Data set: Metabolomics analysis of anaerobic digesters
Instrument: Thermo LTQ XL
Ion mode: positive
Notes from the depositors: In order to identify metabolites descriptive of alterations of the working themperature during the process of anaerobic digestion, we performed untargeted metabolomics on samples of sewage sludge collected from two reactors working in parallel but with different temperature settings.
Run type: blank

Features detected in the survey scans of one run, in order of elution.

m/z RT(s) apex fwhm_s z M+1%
278.955 1098 1.1e4 68 - -
411.321 1098 1.0e4 21 - -
286.121 1099 9.9e3 5 - -
611.354 1100 1.2e4 12 - -
166.113 1100 1.2e4 36 - -
268.103 1100 1.1e4 36 - -
109.076 1100 1.0e4 42 - -
120.966 1101 1.3e4 9 - -
140.001 1103 3.6e5 14 - -
165.109 1103 2.0e5 13 - -
74.096 1103 1.3e5 192 - -
185.021 1103 9.8e3 10 - -
163.132 1103 8.5e3 7 - -
568.331 1103 6.5e3 16 - -
377.007 1103 6.2e3 11 - -
200.026 1104 2.2e4 17 - -
384.082 1104 1.9e4 55 - -
243.287 1104 1.1e4 25 - -
131.162 1104 8.6e3 4 - -
503.376 1104 8.0e3 6 - -
436.255 1104 7.9e3 8 - -
237.979 1104 7.7e3 16 - -
193.143 1104 6.8e3 15 - -
286.108 1105 1.7e4 21 - -
288.117 1105 1.4e4 25 - -
60.045 1105 1.2e4 17 - -
256.946 1105 6.5e3 15 - -
219.036 1106 8.9e3 36 - -
325.072 1106 1.5e4 15 - -
507.328 1106 1.1e4 20 - -
96.921 1106 8.4e3 7 - -
277.477 1106 7.7e3 18 - -
139.990 1106 6.8e3 32 - -
191.022 1106 6.3e3 8 - -
217.049 1107 1.6e4 20 - -
114.892 1107 1.1e4 14 - -
207.159 1107 7.9e3 25 - -
200.042 1108 8.5e3 20 - -
181.978 1108 5.0e3 5 - -
164.106 1110 5.2e4 16 - -
200.018 1110 1.9e4 17 - -
98.975 1110 1.8e4 19 - -
200.018 1110 1.7e4 18 - -
146.980 1110 1.2e4 8 - -
153.090 1110 9.1e3 31 - -
499.373 1110 6.1e3 19 - -
158.000 1110 4.7e3 8 - -
164.107 1111 6.5e4 10 - -
164.114 1111 3.8e4 16 - -
286.120 1111 1.4e4 22 - -
274.274 1111 9.2e3 14 - -
197.955 1111 6.6e3 25 - -
287.116 1112 9.4e4 61 - -
286.108 1112 1.2e4 5 - -
164.140 1112 1.1e4 13 - -
268.099 1113 1.5e4 15 - -
164.079 1113 1.3e4 26 - -
80.993 1113 1.1e4 22 - -
146.099 1113 1.0e4 30 - -
198.950 1113 8.7e3 20 - -
256.938 1113 7.5e3 12 - -
241.528 1114 8.3e3 14 - -
194.624 1114 7.6e3 25 - -
326.067 1115 1.4e4 37 - -
166.113 1115 1.3e4 16 - -
328.321 1115 6.8e3 14 - -
118.086 1115 1.8e4 8 - -
330.336 1115 7.4e3 14 - -
455.349 1115 7.2e3 10 - -
81.044 1115 5.1e3 9 - -
120.966 1116 1.1e4 11 - -
117.113 1118 8.3e3 9 - -
100.112 1118 5.5e3 8 - -
325.068 1119 1.5e4 4 - -
60.057 1119 1.2e4 7 - -
398.002 1119 1.2e4 56 - -
499.373 1119 7.4e3 13 - -
358.011 1119 6.6e3 12 - -
77.071 1120 2.0e4 8 - -
124.086 1120 1.1e4 17 - -
255.989 1120 8.3e3 29 - -
459.351 1120 6.9e3 18 - -
98.975 1121 1.4e4 9 - -
243.287 1121 1.1e4 56 - -
97.076 1121 4.7e3 13 - -
181.028 1123 3.5e5 4 - -
164.123 1123 8.3e3 13 - -
191.022 1123 6.9e3 6 - -
75.099 1123 5.8e3 8 - -
204.141 1123 8.0e3 5 - -
146.094 1124 1.7e4 13 - -
222.004 1124 1.4e4 9 - -
286.123 1124 9.7e3 5 - -
202.019 1124 7.4e3 6 - -
391.224 1124 5.2e3 5 - -
286.106 1125 1.1e4 22 - -
436.254 1125 6.1e3 7 - -
140.001 1126 3.5e5 22 - -
181.028 1126 3.4e5 30 - -
321.131 1127 8.5e3 36 - -
139.992 1128 9.1e3 7 - -
164.123 1129 7.5e3 9 - -
146.093 1130 1.8e4 22 - -
325.072 1130 1.7e4 17 - -
256.952 1130 1.3e4 10 - -
524.305 1130 9.0e3 24 - -
164.097 1130 8.5e3 15 - -
286.107 1131 1.3e4 36 - -
289.113 1131 1.1e4 34 - -
269.100 1131 7.3e3 10 - -
165.109 1132 2.2e5 28 - -
326.067 1132 1.4e4 38 - -
83.060 1132 9.0e3 31 - -
139.991 1132 7.2e3 14 - -
212.086 1132 6.5e3 18 - -
193.143 1132 5.3e3 8 - -
150.094 1132 1.2e4 87 - -
158.986 1133 1.5e4 15 - -
164.126 1133 8.4e3 11 - -
60.057 1134 9.6e3 16 - -
114.892 1134 9.5e3 30 - -
356.351 1134 6.4e3 7 - -
114.091 1136 1.6e4 44 - -
288.116 1136 1.2e4 6 - -
237.978 1136 9.8e3 8 - -
240.999 1136 8.9e3 29 - -
199.001 1136 7.8e3 7 - -
158.996 1138 1.1e5 51 - -
158.012 1138 7.6e4 60 - -
164.106 1140 5.6e4 7 - -
219.036 1140 6.9e3 13 - -
77.071 1141 1.7e4 14 - -
104.106 1141 1.3e4 20 - -
158.986 1141 1.3e4 7 - -
141.005 1141 1.1e4 46 - -
131.162 1141 9.7e3 23 - -
459.350 1141 8.2e3 4 - -
164.097 1141 7.9e3 9 - -
287.116 1141 1.0e5 36 - -
146.094 1141 2.1e4 19 - -
164.103 1141 2.1e4 13 - -
286.119 1142 2.6e4 7 - -
164.118 1142 9.7e3 8 - -
330.336 1142 7.2e3 14 - -
200.029 1143 6.1e3 12 - -
198.950 1144 9.7e3 17 - -
358.368 1144 9.3e3 48 - -
163.132 1144 7.8e3 18 - -
256.938 1145 6.4e3 8 - -
167.110 1146 1.0e4 13 - -
222.004 1146 7.9e3 13 - -
164.140 1148 1.2e4 12 - -
104.107 1148 1.2e4 29 - -
164.095 1148 9.0e3 20 - -
140.001 1149 2.8e5 6 - -
200.018 1149 9.2e3 7 - -
59.066 1149 6.2e3 16 - -
165.109 1150 2.1e5 11 - -
81.987 1150 3.9e4 29 - -
325.072 1150 1.9e4 17 - -
114.091 1150 1.6e4 28 - -
164.124 1150 6.3e3 6 - -
112.895 1150 2.6e4 39 - -
306.264 1150 1.2e4 23 - -
267.171 1150 1.1e4 57 - -
60.045 1150 9.5e3 13 - -
220.020 1150 9.4e3 7 - -
459.351 1150 8.7e3 18 - -
193.143 1150 7.3e3 11 - -
365.156 1150 7.0e3 9 - -
255.989 1150 5.3e3 9 - -
330.336 1151 9.1e3 22 - -
81.520 1151 7.1e3 8 - -
120.966 1152 1.6e4 10 - -
164.119 1152 1.4e4 20 - -
207.159 1152 1.0e4 50 - -
59.062 1152 9.9e3 4 - -
149.082 1152 5.7e3 5 - -
80.993 1153 8.7e3 20 - -
151.096 1154 1.0e4 40 - -
268.103 1155 1.2e4 48 - -
181.028 1156 3.2e5 98 - -
499.373 1156 5.2e3 8 - -
200.026 1157 1.7e4 14 - -
268.098 1157 1.5e4 5 - -
69.044 1157 6.5e3 9 - -
139.990 1158 6.3e3 28 - -
195.122 1158 6.3e3 10 - -
81.987 1158 3.4e4 32 - -
198.950 1158 8.5e3 39 - -
77.004 1158 6.9e3 19 - -
140.001 1159 3.2e5 27 - -
167.963 1159 1.2e4 13 - -
358.367 1159 1.0e4 39 - -
241.528 1159 9.9e3 17 - -
503.376 1159 9.1e3 21 - -
109.076 1159 8.9e3 4 - -
202.027 1159 7.0e3 26 - -
193.142 1160 9.6e3 29 - -
411.322 1160 5.6e3 14 - -
164.114 1161 5.1e4 4 - -
155.154 1161 1.2e4 22 - -
455.347 1162 1.7e4 12 - -
288.117 1162 1.3e4 21 - -
220.020 1162 7.5e3 10 - -
268.097 1163 2.3e4 9 - -
98.975 1163 1.7e4 8 - -
77.071 1163 1.4e4 24 - -
256.953 1163 6.7e3 10 - -
111.091 1163 6.4e3 4 - -
590.425 1163 5.4e3 4 - -
325.071 1164 1.5e4 11 - -
326.067 1164 1.3e4 39 - -
146.095 1164 1.0e4 24 - -
56.049 1164 7.9e3 7 - -
168.122 1164 7.8e3 13 - -
274.274 1165 9.0e3 22 - -
289.112 1165 6.5e3 8 - -
97.076 1165 5.0e3 10 - -
164.123 1166 8.4e3 15 - -
286.119 1167 3.3e4 7 - -
82.970 1167 1.2e4 157 - -
83.060 1167 9.8e3 37 - -
194.117 1167 6.4e3 4 - -
61.047 1168 1.0e4 35 - -
240.999 1168 7.6e3 6 - -
165.109 1169 2.3e5 22 - -
237.978 1169 1.4e4 17 - -
611.354 1169 1.0e4 48 - -
124.086 1169 1.0e4 83 - -
287.116 1170 1.0e5 26 - -
372.346 1170 9.6e3 11 - -
286.107 1171 1.7e4 37 - -
163.132 1171 6.2e3 13 - -
200.019 1172 1.4e4 12 - -
109.076 1172 1.1e4 6 - -
98.975 1173 1.5e4 12 - -
241.050 1173 1.1e4 16 - -
80.993 1173 5.5e3 4 - -
288.117 1174 1.2e4 20 - -
267.172 1174 9.5e3 7 - -
222.005 1174 6.9e3 22 - -
316.001 1174 6.5e3 9 - -
164.114 1175 5.3e4 4 - -
59.061 1175 1.6e4 4 - -
503.376 1175 1.3e4 10 - -
255.988 1175 5.9e3 8 - -
507.328 1176 7.2e3 5 - -
88.075 1177 7.4e4 106 - -
81.044 1177 8.1e3 18 - -
256.939 1177 5.7e3 9 - -
182.031 1179 1.8e4 7 - -
104.106 1179 8.1e3 7 - -
325.073 1180 2.1e4 31 - -
364.091 1180 2.1e4 67 - -
247.209 1180 7.6e3 13 - -
165.109 1181 2.7e5 8 - -
59.060 1181 3.1e4 4 - -
286.121 1181 2.0e4 14 - -
98.975 1181 1.1e4 16 - -
82.970 1181 1.0e4 90 - -
166.116 1181 7.5e3 7 - -
61.047 1181 7.3e3 9 - -
69.044 1181 6.3e3 11 - -
158.984 1182 1.1e4 20 - -
243.287 1182 1.1e4 14 - -
112.895 1183 2.7e4 44 - -
178.125 1183 2.2e4 82 - -
164.103 1184 3.4e4 10 - -
289.111 1184 7.7e3 18 - -
158.987 1184 6.5e3 4 - -
172.152 1184 6.3e3 9 - -
140.001 1184 2.7e5 11 - -
124.094 1184 2.3e4 79 - -
306.264 1184 1.2e4 4 - -
164.140 1185 1.0e4 12 - -
268.097 1186 2.5e4 11 - -
165.965 1186 1.4e4 10 - -
164.139 1186 1.2e4 21 - -
411.321 1186 1.0e4 16 - -
167.110 1187 9.1e3 24 - -
155.154 1187 7.8e3 9 - -
101.071 1188 6.9e4 142 - -
267.171 1188 8.3e3 8 - -
195.122 1188 7.3e3 30 - -
164.089 1188 5.6e3 5 - -
298.994 1188 5.5e3 5 - -
140.001 1189 2.2e5 5 - -
81.987 1189 3.5e4 40 - -
77.071 1189 1.9e4 6 - -
130.158 1190 8.9e4 99 - -
256.953 1190 5.4e3 7 - -
207.159 1191 8.1e3 32 - -
56.049 1191 5.2e3 10 - -
165.109 1192 2.8e5 22 1 5
164.104 1192 2.0e4 4 - -
77.004 1192 8.1e3 10 - -
321.131 1192 7.3e3 16 - -
146.093 1193 1.8e4 11 - -
164.079 1193 1.7e4 22 - -
286.107 1193 1.5e4 24 - -
60.057 1193 1.2e4 8 - -
200.019 1193 9.3e3 6 - -
109.076 1193 7.9e3 33 - -
163.968 1194 2.3e4 30 - -
268.097 1194 1.6e4 17 - -
213.934 1194 1.1e4 35 - -
524.306 1194 9.3e3 20 - -
316.001 1194 8.8e3 7 - -
95.024 1194 8.5e3 8 - -
98.975 1196 9.7e3 9 - -
155.154 1196 8.8e3 8 - -
141.005 1196 8.1e3 20 - -
465.734 1196 4.5e3 6 - -
306.263 1197 1.2e4 14 - -
80.993 1197 1.1e4 68 - -
66.149 1197 9.7e3 73 - -
237.978 1197 8.7e3 11 - -
267.172 1197 8.3e3 10 - -
139.990 1197 7.9e3 18 - -
194.117 1198 1.1e4 16 - -
330.336 1198 8.2e3 25 - -
131.162 1198 8.0e3 18 - -
288.117 1200 1.3e4 19 - -
83.060 1200 8.0e3 23 - -
325.072 1201 1.5e4 9 - -
114.091 1202 1.5e4 13 - -
81.044 1202 8.1e3 19 - -
507.328 1202 8.1e3 20 - -
326.067 1202 1.6e4 36 - -
158.986 1202 9.9e3 15 - -
202.027 1202 6.6e3 8 - -
69.044 1202 6.4e3 10 - -
112.895 1203 1.7e4 6 - -
391.284 1203 1.0e4 58 - -
199.180 1204 1.0e4 61 - -
212.087 1204 8.6e3 10 - -
325.072 1205 1.8e4 14 - -
139.990 1205 8.3e3 27 - -
61.047 1205 7.9e3 22 - -
164.080 1207 6.8e3 5 - -
60.057 1208 6.2e3 11 - -
95.024 1208 5.0e3 6 - -
287.116 1209 1.1e5 35 - -
268.097 1209 2.1e4 17 1 27
398.002 1209 1.3e4 50 - -
155.154 1209 8.7e3 28 - -
151.096 1209 8.2e3 19 - -
328.320 1209 6.5e3 8 - -
107.055 1209 6.3e3 11 - -
117.113 1210 1.8e4 17 - -
167.964 1210 9.3e3 31 - -
139.987 1211 4.5e3 6 - -
164.106 1212 8.6e4 6 - -
176.139 1212 1.7e4 14 - -
286.121 1213 1.5e4 29 - -
321.130 1214 6.7e3 8 - -
178.125 1215 3.0e4 43 - -
83.060 1215 1.0e4 21 - -
60.057 1215 9.7e3 27 - -
167.110 1215 6.5e3 10 - -
198.950 1215 6.3e3 19 - -
165.109 1216 2.7e5 17 - -
288.117 1216 1.2e4 13 - -
164.117 1217 1.4e4 7 - -
268.101 1217 1.1e4 6 - -
200.018 1217 9.3e3 17 - -
328.320 1217 5.9e3 10 - -
164.098 1218 1.4e4 20 - -
277.104 1218 6.9e3 22 - -
455.350 1219 1.3e4 12 - -
206.992 1219 8.4e3 25 - -
131.162 1219 7.8e3 7 - -
415.324 1219 7.4e3 11 - -
247.210 1219 6.2e3 13 - -
151.096 1219 7.1e3 28 - -
507.328 1219 6.1e3 8 - -
609.175 1219 6.0e3 18 - -
287.116 1222 1.0e5 13 - -
144.982 1222 2.1e4 14 - -
325.072 1222 1.6e4 17 - -
268.103 1222 1.4e4 31 - -
213.934 1222 1.1e4 6 - -
81.044 1222 8.7e3 23 - -
199.001 1222 5.3e3 7 - -
105.042 1222 5.1e3 8 - -
308.095 1223 2.4e4 172 - -
139.991 1223 8.8e3 10 - -
56.049 1223 6.2e3 18 - -
109.076 1223 6.0e3 9 - -
286.120 1224 1.7e4 28 - -
286.106 1224 1.6e4 29 - -
217.049 1224 6.0e3 5 - -
164.140 1225 1.9e4 11 - -
194.117 1225 9.9e3 16 - -
112.896 1226 2.3e4 5 - -
81.987 1227 3.9e4 46 - -
463.302 1227 1.0e4 8 - -
356.352 1227 7.4e3 8 - -
207.159 1228 6.9e3 12 - -
